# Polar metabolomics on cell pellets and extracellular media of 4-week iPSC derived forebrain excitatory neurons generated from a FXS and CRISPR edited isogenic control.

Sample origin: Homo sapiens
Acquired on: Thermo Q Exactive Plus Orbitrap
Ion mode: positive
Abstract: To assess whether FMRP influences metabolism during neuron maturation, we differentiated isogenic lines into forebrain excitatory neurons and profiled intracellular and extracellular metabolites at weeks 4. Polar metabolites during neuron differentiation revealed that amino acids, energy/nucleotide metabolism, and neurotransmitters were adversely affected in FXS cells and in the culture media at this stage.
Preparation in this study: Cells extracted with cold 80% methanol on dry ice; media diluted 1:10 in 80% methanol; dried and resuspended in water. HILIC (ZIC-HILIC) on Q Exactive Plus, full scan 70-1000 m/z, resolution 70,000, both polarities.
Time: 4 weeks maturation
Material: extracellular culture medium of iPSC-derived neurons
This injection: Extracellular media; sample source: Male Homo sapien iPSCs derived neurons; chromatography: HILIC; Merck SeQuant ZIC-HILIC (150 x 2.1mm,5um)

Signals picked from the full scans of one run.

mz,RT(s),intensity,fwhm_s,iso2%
240.180,367,7.7e4,24,-
137.065,367,4.7e4,7,-
128.954,369,6.4e5,16,-
227.086,369,5.5e5,13,-
144.982,369,5.1e5,51,-
102.128,369,3.6e5,34,-
416.373,369,1.7e5,26,-
151.097,369,1.1e5,27,-
130.123,369,9.5e4,30,-
197.129,369,6.2e4,14,-
216.058,369,5.5e4,9,-
275.104,369,5.0e4,17,-
436.342,369,4.9e4,14,-
115.087,370,6.8e5,44,-
107.061,370,5.1e5,26,-
109.076,370,3.7e5,26,-
184.181,370,2.7e5,47,-
199.087,370,1.7e5,34,-
159.149,370,1.3e5,34,-
121.076,370,1.1e5,20,-
135.092,370,1.0e5,29,-
339.264,370,9.8e4,26,-
137.107,370,8.7e4,24,-
197.005,370,8.3e4,9,-
123.092,370,8.1e4,23,-
133.076,370,7.5e4,20,-
405.199,370,7.1e4,10,-
212.033,370,7.0e4,12,-
181.097,370,6.0e4,16,-
261.121,370,4.7e4,16,-
153.041,370,4.7e4,6,-
101.108,371,2.0e5,43,-
279.159,371,2.0e5,43,-
150.077,371,1.7e5,19,-
187.108,371,1.5e5,24,-
163.108,371,1.2e5,29,-
221.075,371,1.1e5,14,-
120.066,371,1.0e5,30,-
267.059,371,8.0e4,12,-
154.990,371,7.2e4,22,-
138.091,371,6.6e4,20,-
177.113,371,5.1e4,16,-
267.174,373,3.8e5,30,-
190.144,373,1.7e5,16,-
143.154,373,1.5e5,36,-
400.244,373,9.1e4,10,-
445.165,373,8.2e4,16,-
124.112,373,7.8e4,27,-
175.108,373,7.3e4,16,-
298.064,373,6.7e4,17,-
114.111,374,2.6e5,49,-
190.013,374,2.5e5,16,-
89.108,374,1.5e5,23,-
76.076,374,1.3e5,30,-
228.196,374,9.7e4,19,-
87.056,374,8.9e4,19,-
271.143,374,6.6e4,13,-
245.101,374,6.2e4,16,-
286.310,374,6.0e4,10,-
101.035,374,5.8e4,20,-
223.119,376,6.9e5,21,-
175.023,376,4.6e5,13,-
84.081,376,2.6e5,57,-
140.038,376,1.4e5,10,-
373.138,376,1.1e5,7,-
176.092,376,1.0e5,13,-
160.097,376,8.6e4,22,-
119.084,377,7.2e5,4,-
245.161,377,4.2e5,13,-
178.123,377,3.6e5,53,-
142.123,377,1.6e5,40,-
185.165,377,1.4e5,26,-
170.092,377,9.2e4,29,-
161.096,377,6.8e4,26,-
81.045,379,5.6e5,32,-
470.144,379,4.1e5,7,-
301.111,379,3.4e5,14,-
405.116,379,2.6e5,10,-
140.068,379,2.3e5,10,-
179.064,379,2.1e5,46,-
297.159,379,1.9e5,11,-
238.086,379,1.8e5,13,-
203.077,379,1.8e5,10,-
280.169,379,1.6e5,11,-
356.185,379,1.5e5,11,-
164.082,379,9.2e4,9,-
118.128,380,7.0e5,10,-
118.098,380,6.8e5,10,-
122.072,380,3.8e5,44,-
320.143,380,2.5e5,14,-
254.100,380,2.1e5,14,-
261.144,380,2.0e5,16,-
336.120,380,1.8e5,9,-
278.248,380,1.8e5,19,-
341.104,380,1.7e5,9,-
236.073,380,1.4e5,37,-
141.139,381,3.8e5,54,-
194.118,381,3.1e5,50,-
314.139,381,2.9e5,13,-
141.066,381,2.2e5,44,-
291.085,381,2.1e5,10,-
91.030,381,2.1e5,39,-
375.216,381,2.0e5,6,-
137.082,381,1.9e5,44,-
396.196,381,1.6e5,6,-
500.296,381,1.4e5,13,-
330.116,383,6.5e5,21,-
130.086,383,6.0e5,19,-
298.161,383,5.1e5,11,-
221.092,383,4.3e5,16,-
144.102,383,3.6e5,14,-
374.213,383,3.3e5,13,-
148.097,383,3.1e5,50,-
85.077,383,2.2e5,51,-
153.102,383,1.8e5,40,-
105.045,383,1.7e5,10,-
154.134,383,1.4e5,27,-
252.144,383,1.3e5,34,-
339.195,384,6.6e5,16,-
76.095,384,5.9e5,9,-
224.112,384,3.8e5,17,-
244.079,384,1.4e5,14,-
217.118,384,1.4e5,17,-
94.066,384,1.1e5,14,-
74.061,386,7.2e5,53,-
364.100,386,6.0e5,17,-
306.081,386,2.5e5,11,-
263.146,387,1.4e5,11,-
73.077,389,6.4e5,13,-
136.087,389,2.8e5,50,-
299.118,389,1.8e5,6,-
102.128,390,2.6e5,16,-
352.098,391,3.8e5,14,-
386.082,391,3.4e5,16,-
297.079,394,6.6e5,14,-
390.148,394,5.5e5,13,-
354.169,394,4.6e5,24,-
294.130,396,6.6e5,10,-
253.116,396,4.8e5,18,-
116.681,396,4.2e5,14,-
115.466,396,3.9e5,16,-
483.229,397,6.5e5,10,-
79.042,397,5.7e5,27,-
128.071,399,6.8e5,21,-
70.069,399,3.3e5,8,-
142.086,400,4.9e5,14,-
365.105,400,3.3e5,43,-
71.073,400,2.7e5,14,-
327.158,401,6.4e5,21,-
118.072,401,2.9e5,7,-
188.101,403,6.7e5,14,-
434.177,403,3.9e5,9,-
260.072,403,3.1e5,30,-
252.049,403,2.7e5,11,-
204.063,403,2.3e5,10,-
170.092,404,5.4e5,14,-
116.049,404,5.4e5,10,-
107.061,404,5.2e5,4,-
109.076,404,4.5e5,54,-
251.054,404,3.1e5,10,-
455.185,404,2.2e5,10,-
235.080,406,4.3e5,23,-
338.182,406,3.7e5,23,-
95.050,406,3.6e5,14,-
242.019,406,1.6e5,10,-
178.059,406,1.3e5,10,-
121.065,407,2.1e5,7,-
84.081,408,2.8e5,128,-
277.083,408,2.5e5,10,-
307.065,408,1.5e5,7,-
124.048,408,1.3e5,6,-
357.073,408,9.6e4,13,-
100.076,410,3.5e5,66,-
155.118,410,1.4e5,9,-
429.101,410,1.1e5,7,-
255.101,411,2.8e5,10,-
229.155,411,1.7e5,10,-
134.071,411,1.1e5,23,-
582.273,411,1.0e5,9,-
161.092,411,6.3e4,9,-
125.071,413,5.0e5,16,-
132.121,413,1.4e5,33,-
200.165,413,9.4e4,52,-
178.098,413,7.9e4,45,-
187.144,413,6.3e4,27,-
73.077,414,4.6e5,43,-
144.982,414,4.0e5,29,-
112.113,414,1.6e5,30,-
279.101,414,1.5e5,7,-
151.087,414,1.1e5,36,-
119.086,414,8.0e4,19,-
175.119,414,7.6e4,10,-
138.055,414,6.3e4,10,-
197.129,414,5.1e4,11,-
115.087,416,6.6e5,23,-
98.072,416,5.7e5,21,-
87.100,416,2.8e5,110,-
262.066,416,2.5e5,20,-
148.087,416,1.9e5,26,-
333.169,416,1.5e5,10,-
